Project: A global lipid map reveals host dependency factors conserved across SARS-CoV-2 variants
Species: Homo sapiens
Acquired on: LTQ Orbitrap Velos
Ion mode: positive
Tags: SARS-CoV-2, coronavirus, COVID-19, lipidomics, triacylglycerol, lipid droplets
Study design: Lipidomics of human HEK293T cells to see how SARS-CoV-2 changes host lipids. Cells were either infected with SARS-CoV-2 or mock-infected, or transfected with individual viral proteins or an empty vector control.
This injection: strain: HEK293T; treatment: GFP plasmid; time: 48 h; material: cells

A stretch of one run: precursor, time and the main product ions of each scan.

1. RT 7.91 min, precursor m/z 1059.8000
511.4929:16 512.5188:17 513.5259:4 529.4949:90 530.5116:100 531.5031:37 543.5399:6 544.5058:7 632.6116:16 633.6185:28 634.6664:11

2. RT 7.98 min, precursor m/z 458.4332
102.1184:100 357.3471:17 440.3504:5 441.3542:87

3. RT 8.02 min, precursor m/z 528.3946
184.0717:31 509.5224:5 510.4322:100 511.4197:18

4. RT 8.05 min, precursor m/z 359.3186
115.0576:100 116.0736:52 117.0574:11 130.0712:33 131.0484:17 132.0313:6 147.0607:30 148.1074:16 149.0639:5 268.2802:22 269.2996:75 270.2858:44 296.2887:10 297.3122:60 298.3307:39 327.3117:5

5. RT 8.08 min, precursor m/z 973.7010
346.3352:13 469.2714:18 487.3416:100

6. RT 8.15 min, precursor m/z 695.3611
184.2323:81 209.1720:12 272.2349:12 419.1673:18 465.1631:14 473.1420:13 507.3708:14 511.4760:18 525.3345:16 526.7735:33 547.0334:30 561.2159:13 605.6989:15 633.5357:21 635.5408:20 649.3967:26 657.6906:21 659.6741:18 665.3041:17 676.6514:50 677.4984:100 678.6351:44

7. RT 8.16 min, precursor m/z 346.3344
79.0108:24 85.1211:21 93.1094:44 96.0395:36 97.1078:35 109.1432:43 111.1343:45 115.1462:31 121.0547:100 122.0990:21 123.1521:25 133.0735:22 135.1296:97 149.1118:59 150.1476:22 163.1519:20 172.1534:24 173.2220:27 209.1897:24 254.2920:97 270.2968:45 292.3008:23

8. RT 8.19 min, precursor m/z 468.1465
105.0640:10 195.1528:5 347.2975:16 364.0841:100 369.3755:7 387.4111:5 390.2315:6 422.4608:4 424.5108:6 425.3148:16 449.3605:44 450.4374:30 451.4180:27

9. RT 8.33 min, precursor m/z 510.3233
102.1281:100 466.2941:15 467.2973:11

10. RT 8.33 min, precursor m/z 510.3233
303.2321:10 409.2558:100 448.3526:50 449.3795:13 466.3549:51 467.3387:15 491.3833:10 492.4439:5

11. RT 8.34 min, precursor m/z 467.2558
100.0753:9 104.9930:4 109.0949:4 133.0869:8 156.1389:100 157.0279:5 159.0487:4 196.9239:4 249.1370:4 261.0694:5 325.2100:9 346.3335:7 362.7039:5 379.9839:5 385.1395:5 446.7932:5 456.1891:5

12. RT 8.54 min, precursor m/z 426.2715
105.0702:100 106.0735:67 107.0769:10 302.1631:4 303.1669:4 330.1960:5 331.1985:12

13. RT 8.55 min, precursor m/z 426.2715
105.0617:12 106.0811:9 225.1193:17 226.1609:37 227.1576:16 301.2299:27 302.2239:100 303.2150:97 330.2940:8 331.3441:10

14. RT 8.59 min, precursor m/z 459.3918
159.1126:7 369.2683:100 440.3708:5 441.3950:17 442.3656:35

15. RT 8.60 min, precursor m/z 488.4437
159.1480:12 347.3632:35 369.2369:100 427.3606:27 469.3452:11 470.3625:83 471.4117:6

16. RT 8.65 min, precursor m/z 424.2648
105.0583:10 225.1234:35 301.1560:100 329.1921:8

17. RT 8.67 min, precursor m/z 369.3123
128.0927:34 159.0535:75 254.2288:7 280.2262:100

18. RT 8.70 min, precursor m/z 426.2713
105.0701:100 106.0735:67 107.0767:11 303.1654:5 331.1978:7

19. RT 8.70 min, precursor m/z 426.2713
105.0674:11 106.0761:7 225.1045:13 226.1458:32 227.1158:23 301.1826:17 302.1795:79 303.1931:100 330.2456:5 331.3059:7

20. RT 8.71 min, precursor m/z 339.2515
296.2956:1 339.2516:100

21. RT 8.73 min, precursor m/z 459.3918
104.9926:86 133.0863:7 165.0909:5 301.2123:100 316.1849:5 377.1974:6

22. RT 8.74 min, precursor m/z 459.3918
301.2649:22 369.2671:26 377.1359:9 403.2697:5 441.3403:16 442.3081:100

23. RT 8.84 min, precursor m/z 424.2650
105.0462:11 225.1267:34 301.1927:100 329.1797:8

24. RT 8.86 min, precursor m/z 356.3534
338.3435:1 356.3534:100

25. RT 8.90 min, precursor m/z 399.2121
129.0559:5 199.1247:21 255.2403:15 293.2475:5 296.3524:15 299.1699:100 300.2592:5 309.3257:18 314.2806:5 317.3193:6 322.3621:7 338.3087:26 339.4003:90 340.3207:8 341.2645:9 354.3510:5 357.3208:13 362.4033:9 371.4156:7 380.3964:26 381.4245:75 382.4108:10

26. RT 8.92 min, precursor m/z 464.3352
156.1398:8 171.1392:6 292.3009:100 310.3105:43 390.2785:15 393.9939:5 446.3029:25

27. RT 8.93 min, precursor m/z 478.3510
102.0814:100 299.3560:11 311.2347:16 351.4224:12 377.2602:46 460.2446:19

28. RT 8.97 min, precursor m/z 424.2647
105.0363:11 225.1398:32 301.1667:100 329.2115:8 407.3851:4

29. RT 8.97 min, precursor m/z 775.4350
121.9653:5 133.0866:37 134.0903:6 184.0741:21 252.2022:5 303.2154:6 307.8931:6 319.7609:5 399.2128:100 414.9288:5 432.0540:5 448.8716:8 451.9125:5 454.1968:6 490.9192:5 527.8983:6 535.9882:6 568.2635:5 609.4766:6 618.8322:8 627.4844:6

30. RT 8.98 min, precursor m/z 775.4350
299.2010:8 343.3758:5 399.1562:100 547.3652:5 717.4236:5 756.9755:17 757.6143:88 758.5397:74

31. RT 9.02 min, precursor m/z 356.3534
106.1267:34 164.1758:9 241.1630:50 249.1867:14 273.2510:10 274.0147:10 281.1827:15 290.3414:10 296.3479:45 311.7633:4 314.2101:73 320.3329:13 324.2665:8 326.2564:10 327.2431:10 337.6999:43 339.3639:100 347.2661:51

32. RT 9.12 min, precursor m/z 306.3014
198.9832:14 205.1828:5 210.2377:4 220.9397:9 250.2978:11 251.2647:9 256.1351:8 261.2786:30 262.2990:6 264.2073:9 278.3185:12 288.2934:21 289.3315:100 293.2530:5

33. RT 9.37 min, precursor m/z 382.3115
159.0841:7 173.2002:7 282.3065:10 300.2022:100 321.2420:4 322.2010:6 363.3102:12 364.3542:17

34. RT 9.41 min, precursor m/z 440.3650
302.2299:7 379.3702:8 381.3118:5 382.3956:13 396.4052:5 397.4044:5 421.1050:11 422.3625:100 423.3823:15

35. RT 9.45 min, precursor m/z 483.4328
120.0901:6 133.0855:14 194.2469:6 204.0641:7 258.0940:6 259.2884:8 304.8693:6 341.3052:11 342.3095:100 365.9761:7 387.4726:7 439.7861:6 461.0128:6

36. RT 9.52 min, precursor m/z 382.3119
159.1694:5 160.1775:6 173.2151:7 195.0685:5 215.2056:5 240.2987:4 299.3189:5 300.2856:100 301.1777:6 321.3929:10 322.2085:38 323.2089:5 341.2213:18 354.2585:6 363.4207:27 364.3378:46 365.3338:17

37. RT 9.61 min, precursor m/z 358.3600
115.1012:41 116.1164:12 130.0540:8 132.0857:10 145.0798:28 146.1416:15 147.1866:13 148.1337:5 175.1472:6 240.2665:40 269.3022:28 297.3696:100 312.3329:5 338.8156:7

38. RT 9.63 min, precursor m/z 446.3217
268.2644:100 311.3067:13 446.3213:38

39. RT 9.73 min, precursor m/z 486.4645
102.0987:100 324.3227:5 360.1975:18 385.3407:51 399.3907:7 403.2964:5 404.3008:6 410.4571:6 412.2298:7 423.3977:5 426.4190:14 427.5226:10 428.4528:11 443.7727:6 454.3118:6 468.4882:22 469.4081:4

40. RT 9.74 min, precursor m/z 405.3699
113.0094:4 133.0723:11 151.0098:8 177.1751:8 195.1219:100 211.2679:8 238.2045:12 299.2355:6 312.9652:6 317.3408:4 323.1582:6 327.1529:40 327.9136:4 344.7045:10 361.2779:5 387.3946:39

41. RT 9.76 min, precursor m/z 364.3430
272.3310:14 290.3077:8 347.3482:100

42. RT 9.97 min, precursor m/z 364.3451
253.3186:8 254.2965:23 271.3277:24 272.3055:100 290.3014:66 345.3893:17 346.3408:61

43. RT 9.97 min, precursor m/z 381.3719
105.9520:67 171.1187:59 274.3187:71 323.9697:100

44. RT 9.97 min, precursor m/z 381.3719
321.4012:6 345.4272:10 346.3991:20 364.4170:100

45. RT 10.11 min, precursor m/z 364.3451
253.2716:7 254.2951:24 270.3100:4 271.3162:22 272.2673:100 290.3002:66 345.3495:16 346.3351:59

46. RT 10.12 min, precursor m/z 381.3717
92.0775:30 210.2222:100 227.1441:36 257.0110:26 344.9467:30 363.3055:64

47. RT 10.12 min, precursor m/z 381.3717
109.1261:4 177.1200:6 187.1610:6 210.2259:69 215.2302:4 223.1444:4 227.2717:6 251.2613:8 289.3548:7 292.3196:100 321.1487:7 323.3177:7 339.3063:6 345.3090:11 346.4117:13 362.4031:11 363.3821:92 364.4208:83

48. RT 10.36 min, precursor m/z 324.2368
135.0811:100 324.2370:21

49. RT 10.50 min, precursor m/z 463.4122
133.0641:13 151.0740:7 239.1805:10 268.3336:15 286.2257:8 294.1801:13 296.2193:90 317.2592:11 333.2323:9 364.3182:9 376.4083:8 389.3247:8 403.2396:92 405.1980:56 417.4655:12 419.3275:11 422.3811:14 427.3006:17 430.5070:11 444.8162:35 445.4683:100 446.2112:38

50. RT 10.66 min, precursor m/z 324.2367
135.0809:100 324.2372:20

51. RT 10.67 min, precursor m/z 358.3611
106.1191:4 115.1518:18 116.1451:10 128.0500:4 130.0373:10 145.1297:12 147.1338:7 148.1258:5 272.2982:4 297.3055:36 298.2887:6 313.7517:9 339.4194:100 341.3794:5

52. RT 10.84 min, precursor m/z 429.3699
311.3383:100 312.3864:22 341.1593:13 358.9420:5 369.4198:16 371.3235:13 397.3666:6 411.3978:16 412.4012:8

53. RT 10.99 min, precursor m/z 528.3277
105.0703:100 209.1333:24 509.3948:4

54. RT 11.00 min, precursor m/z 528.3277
121.0915:4 131.0506:64 197.1005:23 207.1709:8 209.1194:100 223.1729:7 225.1388:55 251.2003:36 287.1823:4 301.1966:38 309.2560:5 310.3375:5 327.2656:5 329.2358:27 355.2256:7 393.0240:9 405.2966:85 433.4561:6 509.4902:56 510.5332:28 519.0905:77 520.0323:5

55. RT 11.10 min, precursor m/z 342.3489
171.8930:79 232.9929:49 257.9979:68 287.8181:65 297.2979:100 297.8548:51

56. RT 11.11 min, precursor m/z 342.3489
71.0653:6 112.1347:8 119.0575:15 186.0996:8 197.0804:11 203.1447:8 210.1178:13 260.2231:5 269.0783:5 274.1121:5 281.2287:15 283.3123:23 286.3368:4 296.2943:14 297.3123:32 306.3793:18 307.1616:7 308.2688:11 310.3526:5 324.3770:100

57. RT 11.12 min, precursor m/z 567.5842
282.1762:23 295.2499:25 325.1296:28 383.4681:22 401.3183:29 409.3419:21 429.3040:42 431.3612:22 450.9834:51 455.2834:28 482.9544:39 485.2894:100 488.3589:22 507.3227:28 508.4832:26 509.2904:87 513.4163:32 531.3753:42 546.0740:31 548.7874:21 549.5939:90 550.4228:59

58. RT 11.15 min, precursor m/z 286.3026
240.2915:100 269.2243:4

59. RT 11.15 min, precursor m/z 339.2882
97.1020:1 339.2886:100

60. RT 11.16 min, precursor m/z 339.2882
84.1199:23 88.0467:25 114.1352:11 121.1596:6 125.0483:11 156.1608:8 177.1418:15 207.1077:6 212.2701:18 233.2384:7 235.2906:8 247.2535:21 249.3058:12 265.2516:69 266.2972:10 267.2886:19 278.3347:9 283.2963:28 285.3276:9 296.3082:36 303.3329:25 321.3330:100
